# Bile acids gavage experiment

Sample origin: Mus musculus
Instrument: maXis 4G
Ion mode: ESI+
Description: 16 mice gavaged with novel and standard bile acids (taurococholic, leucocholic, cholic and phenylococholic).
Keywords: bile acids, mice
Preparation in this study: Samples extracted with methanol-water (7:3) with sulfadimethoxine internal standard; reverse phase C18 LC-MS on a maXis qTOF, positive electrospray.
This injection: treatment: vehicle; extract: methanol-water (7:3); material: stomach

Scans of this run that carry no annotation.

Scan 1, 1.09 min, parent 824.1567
622.0276:100 203.1384:15 623.0325:14 132.1008:9 561.9406:4 204.1451:3 157.1390:3 296.0973:2

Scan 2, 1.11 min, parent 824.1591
622.0284:100 203.1419:16 623.0302:12 132.0998:5 157.1313:4 204.1368:4 621.9609:4 185.1287:4 136.0688:3 499.9682:3 212.1011:3

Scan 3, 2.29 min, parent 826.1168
622.0299:100 188.0701:71 205.0971:22 623.0304:12 189.0737:5 146.0611:4 206.1000:4 624.0310:3

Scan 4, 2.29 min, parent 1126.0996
188.0695:100 205.0952:79 922.0222:13 189.0716:12 206.1008:8 861.7314:4 919.2061:3 188.0092:3 155.0636:3 303.0950:3 190.0844:2 517.2783:2 366.1333:2

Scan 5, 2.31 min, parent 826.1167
622.0271:100 188.0697:57 205.0952:24 623.0329:13 189.0736:10 206.0973:6 146.0597:3

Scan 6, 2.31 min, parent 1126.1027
205.0961:100 188.0697:77 922.0157:13 923.0236:9 206.1057:8 189.0774:6 921.9400:5 922.0854:4 118.0677:3 441.1113:3 820.1991:3 203.0530:3 132.0782:2 207.1031:2 1120.2432:2 227.0704:2 894.7455:2 146.0626:2

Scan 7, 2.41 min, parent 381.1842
252.0713:100 192.0493:69 188.0562:46 162.0760:44 136.0627:41 234.0593:31 206.0620:18 148.0598:13 110.0723:7 132.1013:4 102.0536:4 216.0573:4 116.0703:4 135.0654:4 99.0090:4 173.1280:4 254.1128:4 126.0008:3 119.0338:3 130.0492:3 294.1896:3 136.0382:3 141.1046:2 222.1161:2 111.0739:2 130.0870:2 128.1071:2 195.1097:2

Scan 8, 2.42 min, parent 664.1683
566.1940:100 437.1480:93 293.0975:33 664.1721:31 177.0360:26 439.1456:19 622.0335:16 567.1891:14 535.1188:13 231.0431:12 438.1580:12 261.1224:10 259.1077:8 419.1275:7 503.1595:6 548.1937:6 384.1075:6 568.1838:6 491.1598:6 294.0974:6 621.9512:6 306.0757:5 175.0454:5 292.0911:5 325.0977:5 184.0959:5 337.1059:5 540.0182:4

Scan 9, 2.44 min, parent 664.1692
566.1909:100 437.1507:85 293.0963:43 567.1929:29 568.1913:20 664.1664:14 535.1373:14 438.1440:13 491.1574:13 259.1106:12 261.1250:11 177.0294:11 503.1700:10 184.0969:10 439.1438:9 231.0426:8 622.0320:8 419.1407:7 589.1467:7 306.0737:7 294.1048:7 254.0678:7 536.1224:6 548.1797:5 274.0869:5 262.1275:5 549.1824:5 292.0889:4

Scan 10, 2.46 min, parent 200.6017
120.0826:100 110.0718:97 103.0553:84 156.0784:17 83.0621:15 93.0443:11 111.0751:10 119.0719:8 162.1033:7 91.0571:7 121.0841:7 77.0427:6 112.0910:6 80.0517:5 172.1084:5 99.0127:5 89.9400:5 157.0836:4 177.1268:4 95.0537:4 136.0481:4 165.1042:4 128.9457:4 84.0475:4 131.0908:4 112.1157:4 118.0628:4 146.9608:4

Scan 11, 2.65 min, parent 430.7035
110.0708:100 175.1180:58 199.0684:49 181.0582:40 203.1018:22 120.0790:22 217.0793:21 173.1263:21 289.1605:18 285.1343:18 209.0884:18 153.0634:17 129.1001:17 136.0603:16 173.0931:16 287.1425:15 136.0811:14 242.1843:14 359.1623:14 270.1026:13 419.2065:11 116.0726:11 226.1576:11 258.1467:10 186.1193:10 221.0918:10 214.0710:10 130.0874:10

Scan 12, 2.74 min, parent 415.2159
187.1063:100 201.1227:50 147.0774:32 171.1160:32 166.0885:31 129.1059:27 270.1762:25 244.1281:21 226.1124:21 231.1142:19 197.1280:18 110.0714:17 247.1328:17 171.0741:17 141.1012:17 183.1141:16 182.0797:15 126.0938:13 269.1262:13 227.0674:12 169.1350:12 86.0945:11 188.1091:11 156.0781:11 187.0696:11 207.1094:11 183.1483:10 211.1445:10

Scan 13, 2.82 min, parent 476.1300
201.0211:100 170.0579:26 155.0336:20 177.0323:19 130.0510:17 231.0419:14 168.9953:11 129.1034:9 171.0656:9 202.0244:9 131.0483:7 136.0753:7 227.0361:7 110.0710:6 102.0574:6 173.0897:6 84.0472:5 183.0117:5 120.0819:5 84.0811:5 169.0529:5 86.0984:5 112.0406:5 155.0815:5 173.0298:5 141.0026:4 139.0380:4 185.0373:4

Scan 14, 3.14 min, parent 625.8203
623.0310:100 622.0298:48 624.0402:19 129.0999:12 183.1514:8 288.1369:8 169.0955:7 231.0925:7 116.0689:7 544.2628:7 229.1199:7 86.0971:6 203.1020:6 187.1077:6 185.0934:6 258.1066:5 268.1635:5 624.3098:5 129.0646:5 173.1307:5 230.1121:5 258.1501:5 540.0150:5 147.0755:4 316.1909:4 215.1368:4 243.1239:4 623.9792:4

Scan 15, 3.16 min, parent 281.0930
120.0816:100 103.0556:42 88.0221:25 132.0787:11 104.0563:8 130.0624:7 110.0682:7 129.1020:6 118.0599:5 133.0859:5 170.0620:5 131.0734:5 196.1083:5 166.0895:5 111.0559:5 219.0506:5 131.0505:5 187.1471:4 91.0576:4 121.0851:4 186.0861:4 177.0147:4 267.8879:4 144.0794:4 203.0728:4 201.1217:4

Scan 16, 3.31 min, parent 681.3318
344.1796:100 279.0956:38 681.3325:28 542.2844:25 251.1011:24 211.1425:19 136.0765:16 183.1486:16 542.7874:16 345.1806:16 226.1530:13 129.1024:12 226.1212:7 233.0931:6 509.7453:6 510.2435:6 326.1687:6 247.1269:5 543.2816:5 280.0970:5 454.2262:5 614.8173:5 558.7725:5 102.0559:5 472.2373:5 544.2864:4 184.1519:4 244.1289:4

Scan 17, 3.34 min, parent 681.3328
344.1796:100 279.0948:35 681.3304:28 129.1020:22 251.1015:20 136.0742:20 183.1482:18 211.1434:17 226.1536:16 280.1005:15 542.2816:14 345.1815:11 542.7892:9 247.1280:7 454.2220:7 226.1149:7 679.3412:6 252.1024:6 244.1381:6 504.2406:6 617.3202:6 510.2456:6 240.1322:5 424.2107:5 104.0535:5 332.1631:5 612.3281:5 201.1217:4

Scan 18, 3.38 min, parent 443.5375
110.0711:100 120.0793:86 130.0507:45 235.1149:30 195.0872:21 285.1360:20 136.0776:20 382.1846:18 201.0849:18 286.1492:18 84.0457:18 400.1601:16 86.0993:15 197.0988:15 201.1226:14 207.1177:13 111.0747:13 143.1183:13 129.1021:12 209.0934:12 257.1390:12 217.1318:12 364.1721:11 424.2162:11 215.1341:11 202.1211:11 211.1306:10 246.0997:10

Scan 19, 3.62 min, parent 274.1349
120.0817:100 110.0720:80 103.0559:27 235.1171:20 162.1026:18 121.0855:17 166.0625:10 91.0558:8 93.0702:7 207.1245:7 191.1313:6 257.1404:6 236.1186:6 104.0602:5 156.0736:5 157.0840:4 86.0961:4 208.1246:3 83.0656:3 138.0659:3 189.1210:3 118.0632:3 163.1001:3 109.1050:3 199.9310:3 93.0463:3 111.0583:3 230.1932:3

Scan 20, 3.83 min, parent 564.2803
302.1488:100 303.1513:13 129.1024:10 86.0983:7 263.1395:5 213.0849:5 120.0819:4 244.1644:4 229.1138:4 201.1206:4 183.1493:4 312.1506:4 185.0921:4 237.1315:3 132.1013:3 166.0577:3 171.1537:3 171.1101:3 302.0963:3 300.1718:3 205.0971:3 186.1271:3 538.2230:3 169.0970:3 197.1285:3 199.1428:3 143.1209:2 215.0976:2

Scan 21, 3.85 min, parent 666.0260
237.1346:100 129.1019:55 186.1239:45 166.0603:39 350.2130:36 622.0322:25 187.1113:24 209.1413:23 417.2501:22 159.0926:21 232.1254:21 238.1293:19 120.0830:16 243.0869:13 355.1845:12 220.1056:12 372.2020:12 102.0570:12 201.1204:12 360.2231:12 215.1025:11 227.1789:11 554.2945:11 104.0510:11 403.1941:10 568.3085:10 603.3354:10 86.0975:10

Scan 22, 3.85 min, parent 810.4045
173.0911:100 174.0936:18 244.1235:8 187.1061:7 286.1716:7 444.2019:7 312.1560:7 229.1114:6 235.1048:5 215.1309:5 299.1667:5 245.0772:5 141.0712:5 159.1150:5 197.1284:5 201.1267:5 139.0864:4 171.1127:4 344.1400:4 484.2656:4 104.0570:4 143.0855:4 283.0682:4 314.2043:4 471.2448:4 160.0964:4 715.3550:4 460.2463:4

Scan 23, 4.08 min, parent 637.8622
227.1745:100 326.2451:55 199.1774:34 201.1220:31 129.1005:24 425.3134:21 171.1488:18 229.1521:17 312.2279:14 110.0702:13 212.0999:12 263.1419:12 242.1871:11 228.1707:11 461.3269:10 199.1512:10 244.1272:10 187.1034:10 214.1180:10 120.0818:10 130.0469:10 287.1369:10 571.3224:10 414.1589:9 260.1354:9 588.3785:9 589.2104:9 256.1260:8

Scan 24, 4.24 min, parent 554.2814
148.0016:100 213.1573:96 520.2635:94 538.2999:88 462.2693:81 518.2609:80 188.0694:80 171.1530:58 370.1180:57 147.0777:55 263.1293:54 424.1637:53 518.2243:51 176.0679:50 120.0838:49 185.1324:49 173.1219:47 129.0714:46 147.1200:46 156.0753:46 216.0990:46 115.0860:45 502.2973:45 538.2337:43 534.2416:42 298.0328:41 352.1215:40 136.0769:39

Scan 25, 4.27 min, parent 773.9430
480.2753:100 481.2784:32 462.2643:27 516.2987:21 498.2850:19 482.2784:9 517.3027:7 463.2683:7 499.2934:5 126.0228:4 337.2455:4 464.2651:3 355.2643:3 518.2922:2

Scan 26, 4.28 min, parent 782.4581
480.2755:100 516.2961:34 462.2640:28 481.2766:25 538.2745:22 498.2863:18 517.2985:9 463.2722:8 482.2799:6 539.2820:6 502.2556:3 464.2592:3 355.2664:3 499.2881:3 533.3189:3 518.3057:3 337.2493:2 484.2396:2 500.2958:2

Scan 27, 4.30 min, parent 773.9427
480.2758:100 481.2785:32 462.2661:20 516.2982:19 498.2856:13 482.2771:10 517.2989:8 463.2710:6 499.2893:4 355.2621:3 126.0201:2 337.2519:2

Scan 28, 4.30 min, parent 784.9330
480.2751:100 538.2774:41 481.2769:29 516.2958:28 462.2639:17 498.2831:16 482.2755:12 539.2845:10 517.2987:9 463.2623:6 533.3252:5 499.2878:4 518.2944:4 355.2658:3 540.2777:3 464.2623:3 483.2782:2

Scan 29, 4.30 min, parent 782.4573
480.2755:100 481.2769:31 516.2939:29 538.2752:26 462.2665:17 498.2829:15 517.3025:11 482.2808:7 539.2795:7 355.2574:5 499.2940:5 533.3160:4 463.2671:4 518.2985:4 337.2554:2 520.2722:2 483.2792:2

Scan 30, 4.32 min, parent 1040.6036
480.2759:100 1031.5914:62 516.2982:54 1032.5936:34 481.2771:32 538.2787:31 517.2993:22 1033.5897:19 498.2883:17 533.3233:13 482.2780:12 1034.5978:8 539.2855:7 518.3033:6 462.2531:5 499.2926:5 483.2775:4 534.3269:4 1035.6029:3 540.2755:3 463.2717:3 1032.4381:2 1032.4935:2

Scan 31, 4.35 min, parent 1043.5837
480.2750:100 1031.5920:72 516.2957:37 481.2770:35 1032.5972:33 538.2758:30 1033.5887:26 498.2870:24 533.3210:12 517.3021:11 1034.5955:10 462.2659:10 482.2781:9 539.2823:8 463.2686:6 499.2909:6 500.2858:6 534.3242:6 518.3066:3 1014.5949:3 540.2665:3 514.2867:3 1031.4657:3 1035.6188:2 535.3195:2 496.2803:2

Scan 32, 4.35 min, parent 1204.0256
1031.6002:100 480.2722:57 1032.5868:48 1033.5931:44 516.2958:29 498.2805:21 481.2791:18 482.2713:14 1034.5989:13 462.2592:9 1031.4506:7 499.2940:6 204.0909:5 481.2311:5 1029.5762:5 500.3139:4 517.3082:4 871.3508:4 533.3235:4 1033.5225:4 208.0644:4 1038.0442:4 1035.6285:4 464.2506:4 497.2743:4 278.1905:3

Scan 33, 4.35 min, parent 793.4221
480.2762:100 538.2839:79 481.2835:38 462.2652:27 516.2951:22 539.2855:19 498.2914:17 482.2890:8 533.3199:7 499.3096:7 499.2785:6 517.2991:6 355.2628:5 481.2104:5 519.3030:5 483.2777:5 500.2795:5 520.2596:4 464.2915:4 126.0177:4 534.3258:4 464.2619:4 338.2533:4 500.2179:4 540.2788:4 607.3276:4 337.2558:4 484.2523:4

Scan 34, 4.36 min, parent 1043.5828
480.2760:100 1031.5978:99 1032.5952:53 516.2961:45 538.2778:40 498.2827:33 1033.5936:31 481.2743:25 462.2638:17 517.3020:15 1034.5975:14 499.2899:13 514.2816:12 539.2799:11 482.2764:11 533.3228:8 1029.5824:7 518.2995:7 1030.5981:6 532.2865:5 540.2774:5 534.3479:4 500.2804:4 515.2820:4 483.2819:3 463.2754:3 1031.4530:3 464.2636:3

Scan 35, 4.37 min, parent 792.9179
480.2776:100 538.2806:46 481.2753:36 516.2921:33 498.2851:22 462.2682:19 539.2809:13 463.2634:12 337.2538:9 482.2799:9 540.2883:9 517.3069:6 533.3265:6 126.0239:6 496.2644:6 355.2584:5 319.2408:4 536.2566:4 464.2547:4 500.2944:4 500.2072:4 520.2788:3 111.1220:3 483.2746:3 499.2916:3 521.2748:3 534.3373:3 227.1208:3

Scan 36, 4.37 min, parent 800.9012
480.2737:100 481.2775:37 462.2657:25 498.2838:15 496.2699:12 538.2836:10 355.2556:10 482.2714:10 126.0225:9 463.2687:9 499.2930:8 337.2574:7 480.2124:6 514.2744:4 219.1410:4 534.1893:4 516.2930:4 518.1929:4 500.2993:4 502.2947:3 462.2085:3 193.1240:3 176.0852:3 793.4135:3 478.2747:3 260.1068:3 139.0870:3 554.2126:3

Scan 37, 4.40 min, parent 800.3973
480.2749:100 462.2650:32 514.2775:29 481.2829:28 498.2875:23 538.2744:22 496.2659:15 516.2967:13 463.2685:13 515.2818:9 126.0211:9 482.2780:8 316.1570:7 464.2619:7 536.2664:6 280.1304:5 536.1872:5 338.2520:5 203.1030:5 500.2985:5 534.1998:5 517.2947:5 254.1567:4 285.0882:4 337.2433:4 499.2778:4 539.2844:4 462.1894:4

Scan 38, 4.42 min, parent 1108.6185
593.3275:100 594.3364:40 591.3166:39 595.3446:19 480.2747:14 514.2897:14 482.2707:10 462.2570:9 592.3173:9 498.2826:8 538.2792:8 555.2986:6 86.0952:6 218.1038:6 872.9827:6 921.4666:6 126.0246:5 1106.4869:5

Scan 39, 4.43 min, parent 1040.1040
480.2750:100 1031.5938:78 514.2817:45 498.2884:44 538.2802:41 1032.6010:39 516.2945:37 1033.5905:26 1029.5864:26 481.2766:26 536.2612:25 462.2658:21 496.2709:20 517.3039:19 1030.5802:17 533.3178:16 531.3210:12 515.2849:11 482.2757:10 539.2930:8 1034.5963:8 483.2742:8 499.2914:7 532.3206:6 1013.5516:6 519.2997:6 1035.5934:5 1031.5084:5

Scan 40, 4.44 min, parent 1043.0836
480.2791:100 1031.5962:89 516.2957:64 538.2775:55 498.2894:49 514.2800:43 496.2700:42 1032.6007:42 481.2823:33 1033.5919:31 1029.5862:26 536.2666:23 1030.5780:22 462.2661:20 499.2867:17 482.2749:17 539.2789:16 515.2834:15 463.2702:12 517.3038:11 531.2980:10 497.2767:9 533.3206:9 1034.6158:9 1031.4944:8 204.0840:6 537.2790:6 483.2793:6

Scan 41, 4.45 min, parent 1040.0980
480.2759:100 1031.5887:50 516.2942:37 514.2781:33 1032.5992:29 538.2762:26 498.2784:25 496.2712:25 481.2801:22 531.3068:19 1029.5800:17 536.2639:17 1030.5723:16 1033.5980:15 499.2884:15 462.2745:14 515.2828:13 539.2803:13 517.2975:12 533.3219:10 1034.5956:9 532.2979:8 482.2694:7 534.3257:6 518.2963:6 497.2737:5 481.2327:5 204.0913:5

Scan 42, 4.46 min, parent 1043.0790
480.2744:100 1031.5911:98 538.2818:63 1032.5959:47 496.2693:44 498.2842:39 514.2825:32 516.2891:31 531.3047:29 1029.5759:28 536.2631:26 1033.5912:21 462.2670:15 539.2841:15 517.3019:15 481.2816:15 533.3282:14 1034.5989:11 532.3023:11 1030.5999:11 1030.5524:10 482.2912:10 1029.5132:9 499.3090:9 213.1299:7 128.0726:7 534.3378:6 1027.5670:6

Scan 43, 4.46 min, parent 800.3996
480.2739:100 462.2669:38 481.2753:24 496.2713:20 498.2849:14 536.2552:14 538.2747:12 126.0207:11 482.2791:11 463.2694:10 460.2480:9 516.3005:7 517.2995:7 478.2669:7 464.2689:6 497.2687:5 539.2775:5 514.2799:5 531.3071:5 227.1734:5 515.2949:4 130.0484:4 765.9175:4 159.0932:4 533.3134:4 229.1144:4 168.0461:4 201.1285:4

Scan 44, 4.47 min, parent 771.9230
480.2755:100 496.2697:31 462.2639:27 498.2867:25 481.2771:25 514.2806:12 516.2964:10 478.2622:10 499.2856:8 482.2845:7 126.0221:6 497.2733:5 463.2672:5 460.2504:4 464.2722:4 355.2630:3 515.2857:3 337.2469:3 517.3023:3 483.2803:2 479.2619:2

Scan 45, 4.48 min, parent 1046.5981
480.2731:100 514.2812:43 481.2809:42 496.2719:34 462.2674:27 538.2795:23 498.2850:22 516.2911:21 536.2571:15 497.2687:14 1031.5989:13 1029.5635:8 515.2814:8 482.2690:8 531.3035:8 533.3304:6 499.2915:6 479.2606:6 532.3154:6 1032.6202:5 463.2722:5 518.2834:5 539.2848:4 478.2603:4 480.2097:4 496.1694:4 500.3049:4 537.2587:3

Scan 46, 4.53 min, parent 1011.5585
496.2683:100 498.2825:50 497.2742:48 480.2767:32 514.2830:19 462.2596:14 481.2746:14 478.2640:13 126.0224:11 460.2515:9 204.0919:7 479.2621:6 464.2783:6 155.0840:5 255.1856:5 964.9702:5 496.2079:5 189.1570:5 465.2548:5 499.2948:4 415.2686:4 551.2635:4 532.2526:4 532.2946:4 466.2898:4 920.4689:4 951.6520:4 559.3082:4

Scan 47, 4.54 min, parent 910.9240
393.2249:100 480.2751:90 496.2705:56 543.2238:56 538.2825:52 614.2718:44 430.1527:41 685.3022:39 478.2585:33 375.2116:31 462.2668:31 250.1211:31 394.2235:26 798.3858:24 498.2882:23 536.2625:23 337.2432:20 126.0221:19 518.2549:19 799.3918:19 481.2780:17 686.3195:17 229.0902:17 811.3099:16 200.1022:16 460.2373:16 539.2883:15 126.0565:14

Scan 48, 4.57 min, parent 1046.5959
496.2704:100 480.2734:49 518.2459:22 498.2837:20 536.2637:20 462.2645:18 514.2863:17 497.2701:13 481.2833:11 187.1072:10 538.2814:10 533.3312:9 516.2925:9 478.2576:8 517.2900:8 226.1201:7 1026.2440:7 520.2682:7 111.0918:6 464.2626:6 1012.5498:6 499.2720:5 184.1245:5 1031.5854:5 506.2446:5 411.2258:5 230.1117:4 998.8516:4

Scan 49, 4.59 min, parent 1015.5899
480.2747:100 464.2808:93 496.2731:56 498.2853:44 465.2814:35 497.2739:33 481.2835:25 462.2664:21 482.2900:18 478.2566:15 499.2809:13 500.2975:11 516.2997:10 463.2748:9 483.2950:9 466.2614:8 498.2162:6 515.2456:5 997.5966:5 484.2519:5 337.2478:5 501.3008:4 353.2424:4 502.2290:4 517.2973:4 157.0963:4 520.2532:4 480.1931:3

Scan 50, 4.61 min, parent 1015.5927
464.2829:100 480.2734:90 496.2699:41 482.2880:40 498.2841:29 481.2856:25 497.2773:18 465.2829:17 462.2578:15 516.2958:12 500.3037:10 466.2823:9 478.2644:8 483.2878:8 522.2852:8 465.2452:7 515.2794:7 514.2610:6 997.5748:6 499.2887:5 460.2540:5 463.2660:5 126.0234:5 995.5854:4 1015.5998:4 479.2620:4 517.3307:4 200.1101:4

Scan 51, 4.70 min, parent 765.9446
462.2641:100 480.2763:86 498.2852:66 516.2936:48 463.2681:37 499.2934:30 481.2787:26 464.2768:22 500.2856:12 517.2914:10 337.2476:10 465.2751:8 248.1677:7 538.2819:7 482.2849:6 483.2838:5 319.2449:3 342.1833:3 498.2167:3 481.4306:3 133.0595:3 355.2613:3 250.1057:3 501.2703:2 516.3614:2 555.1170:2 213.1032:2 514.2962:2
